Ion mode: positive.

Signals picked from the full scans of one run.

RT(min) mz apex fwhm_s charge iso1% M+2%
6.63 663.255 9.1e1 4 1 43 -
6.64 422.167 6.4e1 2 - - -
6.65 139.986 7.1e1 86 - - -
6.65 177.052 5.7e1 14 - - -
6.66 647.261 4.9e1 4 - - -
6.68 140.951 1.1e2 35 - - -
6.68 206.063 9.1e1 4 - - -
6.68 493.078 6.4e1 3 - - -
6.70 140.993 8.6e1 10 - - -
6.77 154.965 7.9e1 115 - - -
6.84 112.014 1.1e2 13 - - -
6.84 633.251 5.6e1 4 - - -
6.85 186.973 7.1e1 5 - - -
6.85 209.115 5.1e1 3 - - -
6.91 177.054 5.4e1 5 - - -
6.94 140.949 8.7e1 9 - - -
6.95 140.951 8.9e1 5 - - -
6.99 140.991 8.1e1 4 - - -
7.04 186.977 6.2e1 6 - - -
7.04 321.204 5.3e1 4 - - -
7.05 579.145 6.3e1 4 1 34 -
7.05 339.210 5.6e1 4 - - -
7.07 138.977 1.2e2 132 - - -
7.13 182.960 6.0e1 41 - - -
7.17 178.988 5.7e1 77 - - -
7.18 125.964 6.5e1 95 - - -
7.20 147.932 9.4e1 62 - - -
7.20 114.955 5.2e1 6 - - -
7.23 209.113 5.6e1 3 - - -
7.30 186.973 7.6e1 9 - - -
7.30 141.956 6.5e1 20 - - -
7.32 140.951 1.0e2 54 - - -
7.32 435.109 9.0e1 6 - - -
7.32 149.931 8.3e1 59 - - -
7.32 244.185 4.8e1 4 - - -
7.33 322.984 7.2e1 5 - - -
7.38 186.976 8.3e1 10 - - -
7.43 158.960 9.1e1 9 - - -
7.43 140.992 7.1e1 6 - - -
7.51 390.973 5.0e1 6 - - -
7.55 177.052 6.3e1 70 - - -
7.57 846.324 8.1e1 5 1 80 -
7.58 125.965 5.5e1 5 - - -
7.61 227.120 6.2e1 5 - - -
7.62 140.989 1.1e2 6 - - -
7.63 141.955 5.5e1 17 - - -
7.70 125.963 7.6e1 38 - - -
7.79 408.983 6.2e1 9 - - -
7.80 158.960 8.2e1 83 - - -
7.81 140.994 8.0e1 22 - - -
7.88 147.934 8.0e1 7 - - -
7.92 137.963 6.8e1 162 - - -
7.98 623.281 5.1e1 8 1 46 -
7.99 291.187 5.5e1 7 - - -
8.02 408.983 1.7e2 9 - - -
8.03 317.043 9.7e1 10 - - -
8.03 335.054 7.6e1 9 - - -
8.05 149.931 8.0e1 50 - - -
8.08 140.991 9.0e1 24 - - -
8.08 482.214 6.6e1 2 - - -
8.13 140.950 9.2e1 82 - - -
8.15 349.228 6.7e1 6 - - -
8.21 228.191 7.0e1 10 - - -
8.21 177.051 5.8e1 9 - - -
8.21 149.021 5.5e1 43 - - -
8.25 186.974 7.0e1 25 - - -
8.28 154.963 6.3e1 15 - - -
8.28 178.987 5.2e1 25 - - -
8.29 465.672 8.0e1 14 2 52 -
8.30 236.090 1.3e2 10 - - -
8.30 341.987 5.9e1 4 - - -
8.30 339.991 6.1e1 11 - - -
8.31 341.992 7.1e1 7 - - -
8.31 125.964 5.5e1 21 - - -
8.31 338.011 5.0e1 11 - - -
8.33 235.096 1.7e2 11 - - -
8.33 336.017 8.4e1 11 - - -
8.35 256.077 5.8e1 10 - - -
8.38 182.957 5.3e1 5 - - -
8.41 139.986 6.8e1 115 - - -
8.48 147.932 1.0e2 116 - - -
8.48 125.964 6.3e1 27 - - -
8.54 186.975 6.9e1 6 - - -
8.56 140.991 8.0e1 4 - - -
8.58 154.964 6.0e1 8 - - -
8.58 125.962 5.4e1 9 - - -
8.60 140.994 6.7e1 4 - - -
8.60 133.974 5.0e1 10 - - -
8.60 236.160 4.9e1 8 - - -
8.63 221.169 5.1e1 8 - - -
8.64 220.165 1.6e2 12 - - -
8.65 186.979 5.3e1 5 1 15 -
8.66 177.051 6.3e1 22 - - -
8.70 149.931 9.5e1 281 - - -
8.70 186.975 6.5e1 7 - - -
8.73 154.965 6.9e1 102 - - -
8.77 177.050 5.7e1 6 - - -
8.78 178.989 5.5e1 30 - - -
8.90 186.977 6.8e1 11 - - -
8.90 125.964 5.3e1 16 - - -
8.94 158.963 5.3e1 3 - - -
8.97 186.978 6.6e1 3 - - -
8.99 149.021 1.0e2 20 - - -
9.01 186.976 7.0e1 8 - - -
9.07 177.052 1.3e2 19 1 16 -
9.09 140.992 7.4e1 8 - - -
9.12 214.249 7.9e1 21 - - -
9.19 158.963 5.0e1 9 - - -
9.28 140.993 7.1e1 4 - - -
9.31 139.984 6.2e1 5 - - -
9.35 186.976 7.3e1 22 - - -
9.36 140.993 9.2e1 9 - - -
9.40 243.881 5.2e1 6 - - -
9.45 316.278 5.8e1 12 - - -
9.50 655.268 4.9e1 9 - - -
9.51 125.964 5.5e1 37 - - -
9.53 186.978 6.4e1 14 - - -
9.56 158.961 5.3e1 26 - - -
9.58 141.959 4.9e1 9 - - -
9.67 621.263 1.6e2 30 - - -
9.67 623.270 6.5e1 22 - - -
9.68 928.341 6.7e1 25 - - -
9.69 464.664 1.1e2 21 2 67 -
9.69 209.186 8.8e1 25 1 22 -
9.71 139.986 6.8e1 56 - - -
9.73 622.270 1.3e2 21 - - -
9.78 140.953 6.2e1 4 - - -
9.83 140.987 9.6e1 4 - - -
9.85 140.949 5.4e1 8 - - -
9.86 464.664 8.8e1 10 2 55 -
9.87 318.295 1.5e2 21 - - -
9.89 325.231 9.6e1 9 - - -
9.89 415.207 5.4e1 6 - - -
9.91 622.268 1.1e2 43 - - -
9.91 186.977 7.3e1 24 - - -
9.92 147.932 9.0e1 14 - - -
9.92 114.036 5.3e1 14 - - -
9.95 178.033 7.5e1 8 - - -
9.97 138.978 1.5e2 378 - - -
9.98 140.989 9.0e1 5 - - -
10.02 111.116 5.8e1 18 - - -
10.03 177.052 6.6e1 30 - - -
10.03 1045.048 5.4e1 11 1 29 -
10.06 325.229 7.4e1 12 - - -
10.06 367.138 7.3e1 22 2 45 -
10.06 140.975 6.4e1 6 - - -
10.06 415.202 6.7e1 17 1 27 -
10.07 353.259 6.7e1 7 - - -
10.08 928.347 6.2e1 17 - - -
10.11 147.933 9.0e1 2 - - -
10.12 253.210 5.5e1 15 - - -
10.15 1045.296 6.3e1 28 - - -
10.15 137.963 4.8e1 18 - - -
10.17 243.880 6.5e1 53 - - -
10.21 186.977 6.8e1 13 - - -
10.21 178.035 6.3e1 18 - - -
10.22 140.950 7.2e1 24 - - -
10.27 111.117 4.9e1 9 - - -
10.27 354.271 4.9e1 7 - - -
10.33 140.993 8.5e1 26 - - -
10.33 186.977 6.9e1 36 - - -
10.34 293.205 1.1e2 17 - - -
10.37 343.217 5.0e1 5 - - -
10.38 316.317 7.8e1 15 - - -
10.39 415.202 6.7e1 25 1 29 -
10.41 316.314 8.1e1 16 - - -
10.41 139.986 6.5e1 29 - - -
10.41 154.965 5.2e1 104 - - -
10.42 518.316 1.7e2 20 - - -
10.42 476.269 9.8e1 13 - - -
10.43 367.134 4.8e1 5 - - -
10.47 519.323 5.8e1 11 - - -
10.48 545.343 4.9e1 8 - - -
10.52 137.963 4.8e1 63 - - -
10.53 147.932 9.6e1 34 - - -
10.53 140.992 8.2e1 12 - - -
10.53 182.960 7.1e1 215 - - -
10.56 519.317 5.2e1 11 - - -
10.60 705.383 5.3e1 10 - - -
10.62 177.052 6.8e1 49 - - -
10.63 293.205 5.9e1 4 - - -
10.63 545.338 5.8e1 18 - - -
10.67 140.994 6.9e1 8 - - -
10.67 415.197 6.3e1 5 - - -
10.71 186.980 5.7e1 8 - - -
10.75 293.208 7.6e1 9 - - -
10.84 408.257 5.2e1 16 - - -
10.85 140.991 1.0e2 4 - - -
10.88 101.008 9.1e1 431 - - -
10.91 599.403 5.6e1 11 - - -
10.92 457.172 2.0e2 35 - - -
10.93 140.994 6.8e1 4 - - -
10.95 478.292 6.0e1 8 - - -
10.97 140.950 5.5e1 69 - - -
10.99 140.991 8.9e1 5 - - -
10.99 477.188 7.9e1 15 - - -
10.99 475.296 5.2e1 8 - - -
11.03 673.288 1.4e2 27 - - -
11.03 243.882 8.0e1 5 - - -
11.04 100.010 1.3e2 501 - - -
